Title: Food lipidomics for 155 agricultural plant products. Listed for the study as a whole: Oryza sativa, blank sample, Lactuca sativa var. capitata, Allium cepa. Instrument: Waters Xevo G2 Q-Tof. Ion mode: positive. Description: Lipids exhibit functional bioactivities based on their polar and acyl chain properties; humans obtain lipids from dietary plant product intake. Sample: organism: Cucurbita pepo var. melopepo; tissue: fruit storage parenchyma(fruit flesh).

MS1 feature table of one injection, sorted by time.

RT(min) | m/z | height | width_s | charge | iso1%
4.60 | 193.143 | 6.6e2 | 4 | - | -
4.60 | 139.043 | 4.9e2 | 18 | - | -
4.60 | 621.501 | 4.6e2 | 3 | - | -
4.60 | 251.185 | 1.2e3 | 7 | - | -
4.60 | 420.328 | 8.3e2 | 6 | - | -
4.60 | 712.481 | 7.7e2 | 2 | 1 | 48
4.60 | 686.538 | 7.7e2 | 11 | - | -
4.60 | 716.508 | 5.0e2 | 9 | - | -
4.61 | 580.509 | 1.5e3 | 3 | - | -
4.61 | 969.637 | 1.3e3 | 3 | - | -
4.61 | 139.049 | 1.0e3 | 3 | - | -
4.61 | 620.529 | 1.0e3 | 5 | - | -
4.61 | 409.384 | 7.7e2 | 10 | - | -
4.61 | 623.461 | 7.3e2 | 1 | - | -
4.61 | 698.545 | 6.4e2 | 9 | - | -
4.61 | 693.444 | 5.6e2 | 4 | 1 | 60
4.61 | 983.593 | 5.4e2 | 1 | - | -
4.61 | 102.092 | 5.2e2 | 2 | - | -
4.61 | 179.074 | 4.9e2 | 2 | - | -
4.61 | 121.123 | 1.4e3 | 19 | - | -
4.61 | 107.072 | 5.3e2 | 5 | - | -
4.61 | 673.545 | 5.0e2 | 3 | - | -
4.62 | 611.467 | 1.7e3 | 5 | 1 | 56
4.62 | 803.561 | 1.4e3 | 4 | - | -
4.62 | 906.500 | 1.3e3 | 1 | - | -
4.62 | 737.590 | 1.0e3 | 5 | - | -
4.62 | 151.098 | 5.9e2 | 6 | - | -
4.62 | 630.518 | 1.4e3 | 3 | - | -
4.62 | 193.148 | 9.0e2 | 14 | - | -
4.62 | 167.036 | 4.6e2 | 26 | - | -
4.63 | 798.588 | 1.3e3 | 4 | - | -
4.63 | 787.611 | 9.1e2 | 12 | - | -
4.63 | 747.580 | 6.4e2 | 5 | - | -
4.63 | 716.648 | 5.8e2 | 2 | - | -
4.63 | 687.557 | 5.0e2 | 2 | - | -
4.64 | 627.426 | 8.6e2 | 1 | - | -
4.64 | 547.410 | 7.4e2 | 3 | - | -
4.64 | 420.313 | 7.2e2 | 5 | - | -
4.64 | 163.131 | 4.7e2 | 8 | - | -
4.64 | 228.195 | 1.8e3 | 24 | 1 | 21
4.64 | 550.521 | 1.3e3 | 6 | - | -
4.64 | 139.052 | 1.0e3 | 13 | - | -
4.64 | 171.153 | 9.1e2 | 8 | - | -
4.64 | 750.623 | 6.2e2 | 10 | - | -
4.64 | 738.594 | 4.6e2 | 4 | - | -
4.66 | 399.345 | 1.1e3 | 13 | - | -
4.66 | 571.471 | 1.1e3 | 6 | - | -
4.69 | 688.501 | 1.7e3 | 5 | - | -
4.69 | 746.586 | 1.2e3 | 7 | - | -
4.69 | 690.478 | 1.0e3 | 8 | - | -
4.69 | 695.447 | 7.6e2 | 8 | - | -
4.69 | 163.134 | 6.5e2 | 11 | - | -
4.69 | 445.412 | 5.4e2 | 5 | - | -
4.71 | 762.613 | 1.0e3 | 7 | - | -
4.71 | 444.405 | 8.9e2 | 11 | - | -
4.71 | 787.296 | 5.1e2 | 10 | - | -
4.71 | 775.615 | 4.8e2 | 13 | - | -
4.71 | 603.544 | 4.6e2 | 7 | - | -
4.73 | 644.570 | 1.3e3 | 5 | - | -
4.73 | 703.572 | 1.2e3 | 9 | - | -
4.73 | 251.181 | 1.0e3 | 12 | - | -
4.73 | 596.521 | 5.7e2 | 9 | - | -
4.75 | 702.568 | 1.3e3 | 12 | - | -
4.75 | 656.451 | 7.2e2 | 12 | - | -
4.75 | 546.509 | 4.6e2 | 6 | - | -
4.78 | 151.093 | 1.2e3 | 9 | - | -
4.78 | 720.570 | 9.5e2 | 10 | 1 | 72
4.78 | 692.524 | 6.8e2 | 24 | - | -
4.78 | 716.596 | 6.8e2 | 11 | - | -
4.81 | 621.538 | 6.6e2 | 12 | - | -
4.84 | 686.556 | 1.6e3 | 11 | - | -
4.84 | 309.226 | 4.5e2 | 10 | - | -
4.86 | 658.532 | 1.5e3 | 8 | 1 | 38
4.86 | 715.539 | 6.9e2 | 9 | - | -
4.86 | 710.453 | 6.0e2 | 15 | - | -
4.88 | 139.049 | 9.1e2 | 17 | - | -
4.88 | 800.615 | 8.3e2 | 7 | - | -
4.88 | 693.445 | 5.4e2 | 8 | - | -
4.89 | 681.625 | 1.3e3 | 10 | - | -
4.89 | 662.536 | 9.6e2 | 6 | - | -
4.89 | 193.140 | 8.7e2 | 8 | - | -
4.89 | 658.555 | 8.4e2 | 18 | - | -
4.89 | 119.093 | 7.3e2 | 23 | - | -
4.89 | 691.519 | 6.4e2 | 31 | - | -
4.89 | 716.516 | 5.9e2 | 11 | - | -
4.89 | 720.613 | 5.4e2 | 12 | - | -
4.89 | 244.188 | 5.4e2 | 16 | - | -
4.93 | 712.483 | 1.4e3 | 18 | - | -
4.93 | 241.205 | 1.0e3 | 21 | - | -
4.93 | 713.513 | 5.3e2 | 13 | - | -
4.95 | 714.524 | 5.4e2 | 14 | - | -
4.98 | 800.629 | 8.7e2 | 14 | - | -
4.98 | 682.559 | 7.4e2 | 11 | - | -
4.98 | 680.552 | 5.0e2 | 12 | - | -
5.02 | 1189.001 | 1.9e3 | 7 | - | -
5.02 | 697.398 | 1.4e3 | 10 | 1 | 54
5.02 | 558.506 | 1.4e3 | 14 | - | -
5.02 | 679.569 | 1.2e3 | 10 | - | -
5.02 | 725.616 | 1.1e3 | 9 | - | -
5.02 | 664.568 | 6.5e2 | 14 | - | -
5.02 | 714.485 | 6.4e2 | 15 | - | -
5.02 | 609.063 | 5.2e2 | 7 | - | -
5.05 | 171.149 | 1.5e3 | 47 | - | -
5.05 | 134.118 | 5.5e2 | 16 | - | -
5.05 | 638.544 | 5.2e2 | 12 | - | -
5.08 | 704.571 | 1.8e3 | 8 | - | -
5.08 | 710.469 | 1.2e3 | 25 | - | -
5.08 | 523.476 | 9.6e2 | 8 | - | -
5.11 | 656.470 | 1.8e3 | 14 | - | -
5.11 | 776.621 | 1.6e3 | 12 | - | -
5.11 | 800.659 | 1.0e3 | 7 | - | -
5.14 | 663.570 | 1.2e3 | 10 | - | -
5.14 | 689.500 | 1.0e3 | 6 | - | -
5.14 | 798.268 | 5.1e2 | 6 | - | -
5.14 | 207.159 | 4.5e2 | 14 | - | -
5.15 | 420.320 | 1.4e3 | 52 | - | -
5.15 | 588.537 | 1.2e3 | 7 | - | -
5.15 | 279.160 | 1.1e3 | 20 | - | -
5.15 | 703.562 | 1.1e3 | 10 | - | -
5.15 | 687.547 | 8.2e2 | 5 | - | -
5.15 | 738.600 | 6.3e2 | 5 | - | -
5.15 | 102.093 | 5.4e2 | 15 | - | -
5.15 | 167.034 | 5.3e2 | 17 | - | -
5.16 | 700.580 | 7.8e2 | 15 | - | -
5.16 | 1015.739 | 7.5e2 | 4 | - | -
5.16 | 444.411 | 6.8e2 | 8 | - | -
5.16 | 433.334 | 4.8e2 | 7 | - | -
5.17 | 589.477 | 1.5e3 | 3 | - | -
5.17 | 765.636 | 1.4e3 | 7 | 1 | 32
5.17 | 702.566 | 7.6e2 | 7 | - | -
5.17 | 449.331 | 4.8e2 | 3 | - | -
5.18 | 712.483 | 1.4e3 | 11 | - | -
5.18 | 680.622 | 1.1e3 | 9 | - | -
5.18 | 707.524 | 9.0e2 | 6 | - | -
5.18 | 698.612 | 8.6e2 | 2 | - | -
5.18 | 235.174 | 6.6e2 | 4 | - | -
5.19 | 549.488 | 1.9e3 | 7 | - | -
5.19 | 693.431 | 7.0e2 | 9 | - | -
5.19 | 550.478 | 6.6e2 | 4 | - | -
5.19 | 665.514 | 6.0e2 | 5 | - | -
5.19 | 1015.773 | 5.8e2 | 4 | - | -
5.19 | 1017.732 | 4.7e2 | 5 | - | -
5.19 | 338.337 | 7.3e2 | 11 | - | -
5.19 | 429.374 | 6.5e2 | 8 | - | -
5.21 | 679.601 | 9.9e2 | 6 | - | -
5.21 | 694.614 | 5.6e2 | 8 | - | -
5.21 | 116.107 | 5.0e2 | 7 | - | -
5.23 | 699.418 | 6.7e2 | 11 | - | -
5.23 | 241.704 | 5.3e2 | 16 | - | -
5.23 | 618.500 | 4.6e2 | 12 | - | -
5.26 | 726.618 | 1.5e3 | 13 | - | -
5.26 | 251.184 | 1.4e3 | 18 | - | -
5.26 | 691.495 | 1.1e3 | 17 | - | -
5.26 | 103.112 | 1.0e3 | 17 | - | -
5.26 | 667.578 | 6.7e2 | 11 | - | -
5.26 | 711.490 | 5.2e2 | 12 | - | -
5.26 | 600.535 | 4.8e2 | 12 | - | -
5.26 | 102.091 | 4.7e2 | 14 | - | -
5.29 | 666.562 | 9.9e2 | 13 | - | -
5.29 | 599.522 | 9.7e2 | 12 | - | -
5.29 | 681.577 | 8.1e2 | 13 | - | -
5.29 | 293.193 | 5.5e2 | 9 | - | -
5.32 | 714.504 | 1.6e3 | 12 | - | -
5.32 | 712.492 | 1.4e3 | 14 | - | -
5.32 | 614.549 | 1.0e3 | 12 | - | -
5.32 | 716.520 | 5.2e2 | 16 | - | -
5.32 | 399.354 | 4.7e2 | 11 | - | -
5.36 | 851.670 | 9.0e2 | 10 | - | -
5.36 | 714.576 | 8.9e2 | 10 | - | -
5.36 | 828.672 | 7.0e2 | 18 | - | -
5.36 | 338.348 | 6.1e2 | 12 | - | -
5.39 | 974.716 | 1.7e3 | 6 | - | -
5.39 | 598.533 | 1.2e3 | 12 | - | -
5.39 | 681.622 | 7.1e2 | 16 | - | -
5.41 | 714.493 | 9.1e2 | 12 | - | -
5.41 | 279.162 | 8.0e2 | 13 | - | -
5.41 | 371.313 | 7.5e2 | 15 | - | -
5.41 | 713.492 | 6.1e2 | 30 | - | -
5.41 | 198.159 | 4.5e2 | 21 | - | -
5.43 | 642.506 | 1.3e3 | 16 | - | -
5.43 | 726.415 | 4.8e2 | 14 | - | -
5.43 | 195.126 | 4.7e2 | 27 | - | -
5.46 | 875.731 | 1.2e3 | 5 | - | -
5.46 | 689.469 | 1.1e3 | 9 | - | -
5.46 | 580.549 | 1.1e3 | 7 | - | -
5.46 | 552.438 | 1.0e3 | 8 | - | -
5.46 | 884.643 | 7.0e2 | 7 | - | -
5.48 | 620.525 | 1.4e3 | 10 | - | -
5.48 | 314.271 | 6.4e2 | 5 | - | -
5.50 | 1018.748 | 1.8e3 | 7 | - | -
5.50 | 705.614 | 7.7e2 | 10 | - | -
5.50 | 752.634 | 6.4e2 | 19 | - | -
5.50 | 199.172 | 5.5e2 | 14 | - | -
5.50 | 724.617 | 4.8e2 | 12 | - | -
5.52 | 703.604 | 1.1e3 | 7 | - | -
5.52 | 718.571 | 6.7e2 | 8 | - | -
5.52 | 449.338 | 5.6e2 | 30 | - | -
5.55 | 850.689 | 1.1e3 | 14 | - | -
5.55 | 338.340 | 6.6e2 | 12 | - | -
5.55 | 733.570 | 6.0e2 | 7 | - | -
